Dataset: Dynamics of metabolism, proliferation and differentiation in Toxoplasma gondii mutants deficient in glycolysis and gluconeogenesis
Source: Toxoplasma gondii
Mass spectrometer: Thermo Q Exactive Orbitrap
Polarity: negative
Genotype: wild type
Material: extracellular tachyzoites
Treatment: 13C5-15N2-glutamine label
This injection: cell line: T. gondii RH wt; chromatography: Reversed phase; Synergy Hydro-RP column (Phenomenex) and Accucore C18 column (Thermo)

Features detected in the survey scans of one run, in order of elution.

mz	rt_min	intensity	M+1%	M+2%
122.024	0.04	1.3e5	-	-
146.960	0.08	8.5e4	-	-
117.055	0.14	7.3e4	-	-
137.023	0.15	1.2e5	-	-
158.846	0.17	9.2e4	-	-
146.960	0.19	7.9e4	-	-
122.024	0.20	1.4e5	-	-
137.023	0.20	1.1e5	-	-
137.023	0.23	1.2e5	-	-
152.978	0.23	5.3e4	-	-
122.024	0.26	1.3e5	-	-
137.023	0.31	1.2e5	-	-
131.070	0.31	1.3e5	-	-
116.927	0.31	1.1e5	-	-
152.978	0.31	5.1e4	-	-
132.867	0.32	1.5e5	-	-
146.960	0.33	7.4e4	-	-
126.904	0.37	1.4e5	-	-
137.023	0.38	1.2e5	-	-
117.055	0.40	8.6e4	-	-
122.024	0.43	1.4e5	-	-
132.867	0.46	1.4e5	-	-
128.034	0.47	1.1e5	-	-
132.867	0.52	1.3e5	-	-
132.867	0.54	1.2e5	-	-
146.960	0.55	8.1e4	-	-
126.904	0.55	1.4e5	-	-
128.034	0.58	1.0e5	-	-
132.867	0.59	1.4e5	-	-
152.978	0.63	5.6e4	-	-
236.930	0.63	3.7e4	-	-
117.055	0.64	8.3e4	-	-
132.867	0.66	1.3e5	-	-
137.023	0.69	1.2e5	-	-
127.039	0.70	9.2e4	-	-
126.904	0.71	1.5e5	-	-
236.930	0.72	4.2e4	-	-
132.867	0.74	1.3e5	-	-
116.927	0.76	1.1e5	-	-
132.867	0.78	1.3e5	-	-
